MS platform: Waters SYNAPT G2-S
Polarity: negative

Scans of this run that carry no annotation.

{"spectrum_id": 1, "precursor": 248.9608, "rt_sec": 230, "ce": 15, "x": [112.9853, 136.9332, 186.8633, 206.1588, 246.2619], "int": [999, 229, 262, 475, 328]}

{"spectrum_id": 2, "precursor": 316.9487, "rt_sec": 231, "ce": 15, "x": [112.9844, 117.9324, 120.9067, 135.0438, 136.9312, 147.8932, 208.8685, 209.8668, 210.8816, 226.8783, 227.8881, 228.8760, 228.8938, 237.0601, 241.0905, 245.8880, 246.8833, 255.9690, 272.8827], "int": [225, 312, 312, 212, 487, 262, 824, 187, 212, 999, 300, 200, 524, 262, 599, 175, 175, 312, 250]}

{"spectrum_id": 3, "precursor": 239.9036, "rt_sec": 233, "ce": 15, "x": [76.9684, 86.9749, 130.9704, 136.9358, 143.8912, 146.9626, 149.9174, 161.8947, 174.9013, 199.1365, 220.8582, 222.8588, 223.8619], "int": [235, 486, 999, 210, 381, 302, 486, 289, 289, 749, 210, 710, 197]}

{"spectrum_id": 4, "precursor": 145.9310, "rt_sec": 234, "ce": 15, "x": [70.2750, 84.7208, 99.9269], "int": [999, 483, 483]}

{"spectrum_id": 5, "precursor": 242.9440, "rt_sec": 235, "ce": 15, "x": [86.9770, 116.9279, 130.9637, 153.0169, 153.0317, 199.9755, 200.8788, 205.8583, 207.8573, 208.8666, 225.8730], "int": [447, 210, 250, 670, 355, 355, 381, 276, 276, 999, 250]}

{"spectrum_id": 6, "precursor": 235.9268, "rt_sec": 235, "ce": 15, "x": [101.9405, 111.0820, 132.9042, 145.9139, 146.9381, 166.9120, 167.9968, 170.8831, 175.0389, 186.0538, 192.9002, 216.8632, 218.8590, 219.8551, 219.8601, 220.8660], "int": [358, 320, 584, 302, 773, 264, 773, 283, 283, 415, 999, 547, 302, 216, 473, 283]}

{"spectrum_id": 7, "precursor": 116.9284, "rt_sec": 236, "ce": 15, "x": [80.0912, 84.9904, 87.0446, 95.0169, 99.9262, 111.1237, 114.0444, 116.9281], "int": [391, 333, 344, 217, 923, 594, 217, 999]}

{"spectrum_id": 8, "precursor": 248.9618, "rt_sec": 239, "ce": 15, "x": [136.9296, 136.9341, 158.8918, 184.8766, 204.9826, 226.1255], "int": [999, 162, 467, 447, 386, 365]}

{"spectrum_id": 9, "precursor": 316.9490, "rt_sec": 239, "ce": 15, "x": [112.9843, 130.9678, 157.8896, 162.9268, 178.9341, 183.0578, 198.9129, 208.8647, 209.8745, 211.8694, 211.8757, 226.8798, 227.8828, 228.8938, 249.0754, 253.1412, 256.1185, 263.1081, 271.8808, 277.1023, 286.6986], "int": [442, 177, 256, 133, 158, 239, 310, 460, 124, 148, 170, 310, 141, 999, 159, 168, 354, 239, 168, 310, 141]}

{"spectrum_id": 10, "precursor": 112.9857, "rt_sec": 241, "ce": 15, "x": [54.9528, 97.9295, 97.9842, 99.9264, 110.9551], "int": [428, 428, 999, 904, 404]}

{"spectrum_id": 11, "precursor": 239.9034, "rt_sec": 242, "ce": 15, "x": [76.9721, 77.9648, 102.9703, 118.9650, 130.9656, 131.0773, 132.9059, 148.9017, 149.9084, 150.9136, 153.1661, 162.8918, 173.1188, 174.1240, 174.9578, 205.8612, 207.8552, 220.8604, 223.8509, 225.8692], "int": [221, 274, 262, 452, 500, 999, 369, 416, 357, 500, 250, 166, 199, 321, 178, 190, 226, 214, 178, 250]}

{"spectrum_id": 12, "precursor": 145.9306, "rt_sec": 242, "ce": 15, "x": [82.5895, 99.9265], "int": [789, 999]}

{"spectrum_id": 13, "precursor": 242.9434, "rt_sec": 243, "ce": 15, "x": [86.9769, 116.9278, 130.9658, 131.0433, 146.9617, 173.1187, 174.9964, 207.8541, 208.8700, 224.8586, 225.8722, 227.8812], "int": [196, 268, 999, 227, 412, 278, 216, 206, 278, 288, 247, 206]}

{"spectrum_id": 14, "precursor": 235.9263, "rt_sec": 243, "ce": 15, "x": [101.9404, 102.9499, 129.9101, 136.0519, 145.9147, 145.9320, 147.9004, 160.8960, 171.1025, 185.8391, 191.1038, 219.8576], "int": [387, 775, 387, 326, 347, 306, 571, 571, 775, 816, 999, 510]}

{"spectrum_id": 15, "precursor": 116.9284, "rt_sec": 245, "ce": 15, "x": [99.9252, 100.9257, 116.9260, 116.9297], "int": [999, 355, 644, 693]}

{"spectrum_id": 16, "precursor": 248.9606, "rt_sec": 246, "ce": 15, "x": [99.9259, 130.9674, 136.9203, 147.8903, 183.8645, 206.8747], "int": [558, 940, 646, 823, 411, 999]}

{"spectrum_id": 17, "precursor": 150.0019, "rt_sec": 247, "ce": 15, "x": [79.9544, 111.2653, 140.4558, 150.0023], "int": [288, 242, 999, 817]}

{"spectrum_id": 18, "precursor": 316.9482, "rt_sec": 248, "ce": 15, "x": [112.9854, 116.9303, 119.0508, 121.0297, 137.9352, 175.0948, 181.8784, 188.1271, 206.8719, 206.8976, 208.8701, 209.8677, 209.8792, 211.8615, 211.8812, 226.0746, 226.8724, 226.8796, 228.8894, 240.0725, 272.8861], "int": [999, 403, 159, 176, 134, 327, 176, 160, 134, 168, 149, 126, 201, 143, 160, 134, 203, 272, 126, 302, 176]}

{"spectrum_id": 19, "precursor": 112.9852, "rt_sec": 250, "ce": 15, "x": [64.7223, 69.5231, 98.9922, 99.9257], "int": [290, 232, 217, 999]}

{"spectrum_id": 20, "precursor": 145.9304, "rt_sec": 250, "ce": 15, "x": [67.2346, 102.5155, 121.8363], "int": [999, 536, 463]}

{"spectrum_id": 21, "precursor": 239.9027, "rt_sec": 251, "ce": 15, "x": [72.9925, 75.0108, 101.0229, 112.0932, 118.9625, 123.0619, 125.0620, 130.9659, 133.0229, 148.8995, 148.9037, 149.9112, 150.9123, 150.9171, 153.0921, 154.0173, 156.1108, 156.9946, 162.8932, 171.1025, 175.0976, 176.0978, 180.8108, 185.1236, 211.0389, 220.8572, 222.8626, 224.8616], "int": [25, 72, 141, 30, 50, 25, 39, 28, 37, 23, 103, 27, 33, 55, 45, 25, 29, 59, 82, 67, 999, 62, 34, 27, 54, 49, 64, 30]}

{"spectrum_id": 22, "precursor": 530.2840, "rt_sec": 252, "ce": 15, "x": [101.0235, 108.9365, 129.0591, 130.9659, 146.9216, 146.9612, 174.9583, 175.0937, 176.1065, 190.9270, 192.9275, 225.8593, 233.9038, 235.8950, 241.0321, 243.8805, 245.0195, 252.8593, 260.9113, 272.8759, 315.1439, 327.1663, 370.8529, 375.1731, 387.4373, 417.9368, 419.9926, 420.7554, 424.0231, 465.1386, 484.7365, 485.0918, 530.2777], "int": [217, 167, 158, 267, 192, 125, 283, 158, 133, 133, 208, 250, 275, 233, 150, 291, 325, 233, 308, 125, 167, 258, 125, 142, 308, 366, 383, 200, 142, 125, 133, 125, 999]}

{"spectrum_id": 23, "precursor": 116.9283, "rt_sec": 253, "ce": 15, "x": [65.3813, 77.5313, 99.9239, 106.2364, 116.9277], "int": [142, 444, 999, 284, 608]}

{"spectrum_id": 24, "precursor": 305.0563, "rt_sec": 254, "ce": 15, "x": [84.9604, 86.9756, 112.9915, 114.9710, 118.9634, 145.8933, 147.8956, 147.9008, 157.9507, 158.9582, 158.9629, 159.8926, 160.9760, 172.9580, 175.0998, 187.0039, 201.0472, 203.0208, 206.0119, 208.8599, 208.8675, 215.0599, 218.9229, 221.8634, 225.8701, 226.8699, 242.9215, 243.8796, 244.8895, 247.0523, 269.1091, 285.8375], "int": [138, 354, 216, 999, 129, 138, 128, 155, 224, 397, 491, 147, 267, 164, 543, 181, 293, 250, 336, 172, 129, 224, 371, 129, 526, 419, 164, 121, 259, 233, 155, 207]}

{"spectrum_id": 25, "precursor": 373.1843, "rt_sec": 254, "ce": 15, "x": [75.0092, 87.0078, 101.0254, 102.0269, 114.9326, 114.9731, 118.9659, 130.9660, 142.9662, 145.9321, 149.9092, 150.9146, 158.9620, 158.9965, 160.9764, 162.9529, 172.0260, 173.8731, 174.9560, 175.0970, 176.1012, 186.0274, 193.9044, 201.1136, 218.8598, 221.8573, 236.8720, 259.0517, 263.8648, 288.8436, 300.1360, 305.0528, 307.0605, 307.8899, 338.7704, 373.1896], "int": [48, 59, 229, 43, 28, 28, 80, 87, 35, 46, 33, 113, 132, 43, 43, 85, 33, 41, 33, 999, 41, 52, 33, 46, 46, 30, 39, 108, 69, 58, 30, 212, 80, 54, 63, 30]}

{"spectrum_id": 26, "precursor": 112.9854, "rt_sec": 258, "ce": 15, "x": [63.5219, 99.9243], "int": [963, 999]}

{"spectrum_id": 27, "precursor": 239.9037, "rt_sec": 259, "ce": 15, "x": [76.9703, 102.9690, 118.9637, 127.0497, 128.0525, 130.9635, 130.9686, 132.9052, 132.9092, 146.9042, 148.9013, 149.9017, 149.9074, 150.9146, 162.8906, 174.8954, 174.9568, 177.0937, 207.8603, 222.8633, 222.8692, 228.2842], "int": [409, 734, 470, 241, 180, 193, 505, 252, 145, 205, 193, 165, 233, 999, 239, 349, 806, 289, 397, 310, 159, 216]}

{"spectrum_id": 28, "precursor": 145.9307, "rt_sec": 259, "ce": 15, "x": [76.8564], "int": [999]}

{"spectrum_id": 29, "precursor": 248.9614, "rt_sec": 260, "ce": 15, "x": [50.9891, 106.0641, 121.0524, 132.0189, 133.0301, 134.0605, 156.9126, 162.0563, 166.8650, 180.9176, 196.0527, 208.0503, 208.0546, 209.0630, 215.8277, 234.8778], "int": [122, 90, 307, 160, 128, 493, 128, 999, 96, 135, 153, 94, 210, 115, 166, 154]}

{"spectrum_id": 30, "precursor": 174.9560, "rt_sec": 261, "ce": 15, "x": [71.9383, 97.9306, 98.0013, 102.8770, 102.9686, 127.9612, 138.9991, 151.1727, 173.0297], "int": [999, 358, 509, 618, 418, 527, 305, 418, 418]}
